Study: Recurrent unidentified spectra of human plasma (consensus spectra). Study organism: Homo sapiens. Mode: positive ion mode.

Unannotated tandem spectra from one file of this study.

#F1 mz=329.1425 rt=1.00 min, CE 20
72.080 44
176.066 999
226.045 79
329.143 172

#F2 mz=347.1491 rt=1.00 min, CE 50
56.964 999
84.959 530
86.096 292
142.054 160
158.048 300
160.064 568
188.059 262
189.043 354
206.070 409
224.080 310

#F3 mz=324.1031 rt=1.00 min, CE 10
162.050 32
204.061 596
205.064 21
265.023 30
324.103 999

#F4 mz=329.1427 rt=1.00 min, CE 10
132.102 26
176.066 482
204.063 16
226.045 84
243.980 36
287.929 65
329.142 999

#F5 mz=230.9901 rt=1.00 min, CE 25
56.965 349
70.065 780
84.081 290
116.071 741
142.086 391
143.090 473
156.066 288
161.012 609
184.108 999
185.096 812

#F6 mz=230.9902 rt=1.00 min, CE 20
70.065 281
84.960 146
116.071 482
143.002 219
156.066 167
161.012 564
184.060 141
184.108 999
185.095 329
205.002 132

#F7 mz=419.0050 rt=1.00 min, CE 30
87.977 341
185.005 56
185.989 121
212.999 87
228.994 82
234.981 999
293.952 55
305.165 55
311.963 130
375.969 65

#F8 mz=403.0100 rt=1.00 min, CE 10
132.102 30
171.138 9
212.999 193
233.973 17
234.981 253
271.977 11
403.010 999

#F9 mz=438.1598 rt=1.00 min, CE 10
132.102 77
159.028 60
302.121 999
303.124 78

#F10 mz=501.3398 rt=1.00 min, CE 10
500.482 7
501.254 23
501.339 999

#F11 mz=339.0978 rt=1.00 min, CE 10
132.101 13
159.027 33
176.065 9
319.154 12
320.158 6
339.098 999

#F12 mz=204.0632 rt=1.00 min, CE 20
60.044 65
85.028 69
86.096 212
104.070 55
130.050 259
142.025 64
156.102 55
177.007 53
186.112 142
204.063 999

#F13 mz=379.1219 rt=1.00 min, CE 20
176.065 314
211.991 40
226.045 999
227.048 59
248.027 42
338.077 66
339.097 42
356.088 94
379.121 286

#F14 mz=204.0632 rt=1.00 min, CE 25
56.049 228
60.044 262
85.028 414
86.096 826
130.050 999
156.102 200
158.996 277
177.007 279
186.112 316
204.064 612

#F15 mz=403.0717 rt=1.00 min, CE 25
86.096 345
132.102 439
136.075 197
165.054 118
176.065 195
182.081 280
226.113 91
271.977 999
272.980 91
341.136 105

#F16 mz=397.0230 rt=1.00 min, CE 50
86.096 45
87.977 999
212.999 58

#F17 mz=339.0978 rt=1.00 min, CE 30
80.947 65
86.096 214
132.102 126
159.027 351
176.066 192
210.019 820
224.081 74
226.014 999
319.154 102
339.098 959

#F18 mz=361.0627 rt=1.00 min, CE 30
84.960 31
143.001 66
161.012 177
169.036 999
170.039 34
179.023 38
186.991 161
205.002 281
223.012 68
315.134 31

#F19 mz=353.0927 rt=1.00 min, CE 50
56.964 35
72.080 63
86.096 999
87.099 32
132.102 52

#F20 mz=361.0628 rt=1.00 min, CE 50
56.965 269
126.030 118
141.041 277
143.002 97
152.009 99
161.012 216
169.036 999
170.020 62
186.991 130
205.002 128

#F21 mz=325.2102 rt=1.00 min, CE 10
156.949 61
172.097 23
325.210 999

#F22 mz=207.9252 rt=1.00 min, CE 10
80.948 55
125.986 37
143.997 75
161.096 37
166.898 114
184.909 999
207.925 103

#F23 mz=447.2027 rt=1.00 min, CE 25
86.097 31
132.102 36
176.066 149
226.045 206
226.113 999
227.116 90
272.118 144
317.116 278

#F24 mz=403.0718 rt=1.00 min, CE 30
86.096 456
132.101 388
136.075 297
165.054 307
176.065 223
182.081 258
212.999 189
234.981 252
254.950 180
271.977 999

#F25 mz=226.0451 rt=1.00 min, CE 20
61.040 5
86.096 9
100.112 7
142.025 11
162.055 7
180.065 9
180.101 5
208.060 8
226.045 999

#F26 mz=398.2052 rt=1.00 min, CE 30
118.086 167
136.052 235
154.086 133
172.097 999
173.100 46
227.116 255
263.160 440
280.962 61
289.176 132
398.206 302

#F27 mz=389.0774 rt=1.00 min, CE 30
86.096 793
132.101 535
176.065 802
210.018 999
226.013 800
226.045 750
259.998 422
275.992 699
371.066 430
389.077 898

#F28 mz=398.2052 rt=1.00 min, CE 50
62.982 58
82.065 53
87.977 48
110.060 56
118.086 144
126.091 57
136.052 310
154.086 999
155.090 51
172.097 459

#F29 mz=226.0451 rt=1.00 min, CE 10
185.031 10
226.045 999

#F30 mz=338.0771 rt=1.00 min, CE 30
188.059 226
206.070 806
224.081 298
224.993 256
243.004 999
261.014 282
270.076 233
295.071 607
313.082 727
338.077 396

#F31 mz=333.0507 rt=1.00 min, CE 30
86.096 191
101.976 197
141.023 135
157.018 191
163.977 152
191.971 174
203.024 287
215.060 236
219.966 999
261.066 150

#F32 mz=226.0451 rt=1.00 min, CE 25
84.044 15
84.081 14
86.096 33
100.112 24
118.995 22
142.025 22
162.055 45
180.066 26
180.101 16
226.045 999

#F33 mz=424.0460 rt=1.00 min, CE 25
154.084 90
176.066 86
204.063 85
230.995 88
243.980 602
248.962 999
249.965 78
293.959 749
294.963 61
344.079 74

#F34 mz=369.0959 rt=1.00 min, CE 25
86.096 565
132.102 451
133.086 455
147.117 453
239.009 999
239.149 518
256.011 508
262.046 796
341.136 615
369.095 652

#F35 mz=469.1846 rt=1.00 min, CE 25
176.066 198
226.045 121
289.927 183
294.100 720
294.909 236
338.077 105
339.098 999
339.907 170
356.088 165
429.070 117

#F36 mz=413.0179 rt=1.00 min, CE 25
87.977 999
132.102 38
176.066 58
185.988 301
226.045 59
228.994 560

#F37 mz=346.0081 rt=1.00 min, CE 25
112.099 723
214.033 123
214.046 134
230.027 145
230.042 150
243.014 109
258.021 250
258.039 999
302.009 406
302.031 382

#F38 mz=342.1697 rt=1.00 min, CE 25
86.096 39
206.070 100
224.080 84
226.045 95
301.143 228
302.127 34
319.154 999
320.157 65
323.125 43
337.165 67

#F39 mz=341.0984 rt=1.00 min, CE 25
86.096 229
132.102 294
210.004 582
228.014 528
245.041 359
297.108 441
319.154 817
323.125 326
339.082 228
341.098 999

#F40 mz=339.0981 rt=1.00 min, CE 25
86.096 100
132.101 96
159.027 319
170.969 50
176.065 138
210.018 376
226.014 497
319.154 100
320.157 46
339.098 999

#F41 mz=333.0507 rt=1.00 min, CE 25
86.096 94
141.024 120
191.971 85
199.065 121
203.024 93
215.060 192
219.967 999
221.034 99
261.066 370
279.076 125

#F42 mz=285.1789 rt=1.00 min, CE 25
57.070 113
60.081 135
80.948 125
85.028 999
86.096 333
125.023 327
154.084 486
209.044 768
226.045 152
227.056 212

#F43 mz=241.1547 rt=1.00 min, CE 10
61.040 10
241.155 999

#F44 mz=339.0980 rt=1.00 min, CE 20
80.948 16
86.096 23
132.102 36
159.028 92
176.066 52
210.019 122
226.014 177
319.154 38
320.157 16
339.098 999

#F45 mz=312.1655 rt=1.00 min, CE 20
86.096 446
91.054 63
132.102 999
176.066 63
182.081 90
240.998 63
271.977 89
276.090 113
288.993 53
294.101 94

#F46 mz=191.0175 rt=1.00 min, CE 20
120.081 69
121.101 67
144.102 151
146.027 69
149.023 196
150.936 173
162.055 101
168.946 148
172.097 68
191.018 999

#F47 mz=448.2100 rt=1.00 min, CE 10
272.117 90
317.115 999
317.924 103
318.119 81
448.210 324

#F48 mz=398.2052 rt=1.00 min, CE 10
176.066 9
228.994 10
271.154 7
398.205 999

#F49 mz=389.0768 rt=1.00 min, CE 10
132.101 65
176.065 19
226.044 39
345.983 8
348.090 8
353.092 46
366.100 37
370.072 18
371.071 8
389.077 999

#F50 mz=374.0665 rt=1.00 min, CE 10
132.102 68
154.084 72
207.012 44
243.980 687
284.071 109
294.100 156
330.077 433
331.080 34
339.098 156
374.066 999

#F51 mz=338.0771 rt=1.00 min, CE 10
132.102 5
169.036 21
295.071 9
301.144 5
313.082 13
319.154 15
321.145 5
338.077 999

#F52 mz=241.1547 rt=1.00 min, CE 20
61.040 9
241.155 999

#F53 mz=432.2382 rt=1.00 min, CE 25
176.066 56
226.045 136
301.143 254
319.154 999
320.157 79
337.164 64

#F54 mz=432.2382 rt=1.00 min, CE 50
56.965 678
86.096 211
158.049 273
160.064 545
170.049 175
188.059 402
189.043 483
206.070 999
207.054 208
224.080 859

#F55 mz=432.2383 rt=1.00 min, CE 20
176.065 59
226.045 127
301.143 188
319.154 999
320.157 82
337.164 69
432.238 35

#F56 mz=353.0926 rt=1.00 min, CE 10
86.096 54
132.101 883
133.105 32
221.997 59
240.008 56
317.116 345
318.119 28
353.092 999

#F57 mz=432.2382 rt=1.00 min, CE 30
176.066 87
206.070 67
224.080 51
226.045 139
301.143 227
319.154 999
320.157 83
325.008 34
337.164 68

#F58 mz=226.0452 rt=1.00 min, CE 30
84.044 105
84.081 90
85.028 77
86.096 139
118.995 87
142.025 80
143.003 82
157.018 130
162.055 153
226.045 999

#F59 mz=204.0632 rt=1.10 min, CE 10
60.044 7
204.063 999

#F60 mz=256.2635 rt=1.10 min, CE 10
216.054 17
219.211 6
234.065 19
237.221 8
238.038 22
256.263 999

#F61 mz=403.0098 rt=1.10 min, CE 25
212.999 821
234.982 999

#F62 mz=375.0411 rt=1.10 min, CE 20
132.102 93
185.004 185
185.988 205
191.017 999
207.012 896
234.981 728
243.980 211
311.963 91
332.005 154
350.015 325

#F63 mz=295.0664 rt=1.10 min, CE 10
126.895 42
159.028 999

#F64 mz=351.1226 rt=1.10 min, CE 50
56.965 395
169.017 278
183.033 385
187.028 171
192.033 999
194.049 932
201.043 188
210.044 331
212.059 279
238.039 247

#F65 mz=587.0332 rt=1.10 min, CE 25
185.004 62
212.999 248
228.994 133
234.981 999
250.976 60
277.987 320
375.998 190
403.009 249
418.974 286
419.004 101

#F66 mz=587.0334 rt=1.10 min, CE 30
87.977 48
185.004 49
185.988 44
212.999 244
228.994 115
234.981 999
277.987 69
375.969 43
375.999 40
418.974 206

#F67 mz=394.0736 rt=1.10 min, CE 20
204.061 35
226.045 999
227.048 60
258.990 38

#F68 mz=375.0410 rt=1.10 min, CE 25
185.005 215
185.988 245
191.017 999
207.012 611
234.981 923
243.003 245
243.980 357
261.014 271
332.005 280
350.016 605

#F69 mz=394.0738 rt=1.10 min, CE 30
226.045 999
227.048 55

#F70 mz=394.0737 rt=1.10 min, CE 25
226.045 999
227.048 54
258.990 64

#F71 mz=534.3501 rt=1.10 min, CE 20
58.065 5
102.091 127
193.155 55
342.202 128
343.205 12
415.255 7
439.768 7
534.350 999

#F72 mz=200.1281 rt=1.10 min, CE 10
152.107 5
182.118 15
200.128 999

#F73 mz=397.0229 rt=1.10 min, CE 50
71.982 40
87.977 999
154.086 281
155.090 32
185.989 31
197.128 44
212.999 70

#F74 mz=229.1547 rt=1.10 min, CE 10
228.123 6
229.155 999

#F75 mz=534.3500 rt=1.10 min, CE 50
58.065 145
102.091 577
148.097 41
153.102 43
154.086 999
155.089 43
171.113 91
172.097 151
196.144 85
197.128 54

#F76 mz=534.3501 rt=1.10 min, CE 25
58.065 33
102.091 592
154.086 69
171.113 24
193.155 250
342.202 598
343.206 53
371.229 23
415.255 25
534.350 999

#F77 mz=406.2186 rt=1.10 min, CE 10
226.045 12
235.129 17
238.967 5
406.218 999

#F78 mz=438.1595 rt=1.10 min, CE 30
86.097 152
143.032 376
159.028 181
182.079 999
226.045 141
234.981 313
248.027 110
259.998 191
275.993 273
302.121 309

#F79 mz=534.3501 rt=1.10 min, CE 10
534.350 999
534.526 6

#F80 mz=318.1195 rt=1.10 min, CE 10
137.046 832
161.012 40
182.081 999
183.085 62
205.002 102
223.012 113
229.028 88
235.003 49
248.992 385
267.002 343

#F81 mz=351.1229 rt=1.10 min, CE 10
132.101 17
226.045 8
238.038 13
308.095 8
351.122 999

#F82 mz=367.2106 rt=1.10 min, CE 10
215.139 9
367.211 999

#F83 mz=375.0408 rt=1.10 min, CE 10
132.102 75
185.005 100
185.989 72
191.018 734
194.048 31
207.012 999
233.974 34
234.981 387
243.980 63

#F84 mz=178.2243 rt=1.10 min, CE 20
72.081 336
74.060 337
80.050 999
98.060 526
111.002 514
114.037 728
131.993 496
132.066 458
136.076 423
150.091 496

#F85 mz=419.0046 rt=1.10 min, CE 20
71.086 39
87.977 88
185.005 73
185.989 69
213.000 59
228.994 199
234.982 999
250.976 58
277.987 66
375.969 95

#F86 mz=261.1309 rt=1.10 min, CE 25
85.028 16
86.096 47
95.085 9
174.076 45
194.048 9
202.107 41
217.027 16
233.044 10
243.004 50
261.131 999

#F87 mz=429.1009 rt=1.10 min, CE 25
226.045 999
227.048 55
248.027 36
429.100 42

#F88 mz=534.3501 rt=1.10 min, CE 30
58.065 85
102.091 999
154.086 323
171.113 77
172.097 47
193.155 370
324.192 64
342.202 942
343.206 82
534.350 384

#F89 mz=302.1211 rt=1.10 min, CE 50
70.065 129
72.081 86
84.045 83
86.096 122
113.021 81
125.035 76
143.031 999
145.035 175
163.045 73
182.079 170

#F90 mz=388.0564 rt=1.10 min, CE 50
56.965 227
169.017 301
183.033 402
192.033 999
194.049 962
201.043 208
210.044 329
212.059 282
238.039 257
243.003 218

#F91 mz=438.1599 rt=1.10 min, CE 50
84.045 614
86.097 999
87.977 418
130.050 322
143.032 783
154.086 218
159.028 303
159.996 341
182.079 633
234.982 361

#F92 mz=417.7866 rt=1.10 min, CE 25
102.091 270
154.086 216
174.112 83
197.128 185
215.139 999
216.143 87
233.974 141
306.202 216
333.250 87
417.786 810

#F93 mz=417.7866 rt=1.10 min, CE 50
58.065 90
102.091 328
110.096 92
154.086 999
155.090 67
172.097 46
174.113 46
197.128 351
203.103 46
215.139 166

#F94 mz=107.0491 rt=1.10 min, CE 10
60.044 28
79.054 20
88.011 6
88.039 6
107.049 999

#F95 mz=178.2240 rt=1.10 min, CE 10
80.049 431
102.055 466
114.037 469
118.086 522
136.076 374
137.046 360
149.941 590
150.091 505
155.933 576
160.043 999

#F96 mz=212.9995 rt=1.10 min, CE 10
70.065 7
87.977 6
131.930 7
149.940 33
168.063 6
171.040 7
172.956 42
194.117 6
208.954 6
212.999 999

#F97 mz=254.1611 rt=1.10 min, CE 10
195.113 35
237.134 13
254.161 999

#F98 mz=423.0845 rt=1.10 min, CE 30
226.045 37
260.020 193
278.031 22
316.034 215
317.042 94
377.079 20
378.061 22
405.073 82
406.057 28
423.084 999

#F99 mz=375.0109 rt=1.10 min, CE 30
199.014 59
224.993 275
243.004 999
261.014 344
288.999 68
307.010 161
325.020 68
332.005 350
350.016 365
375.011 61

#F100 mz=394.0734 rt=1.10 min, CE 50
56.963 118
86.095 175
134.095 282
136.074 66
206.069 57
218.008 70
226.044 999
243.003 332
261.013 282
322.253 103
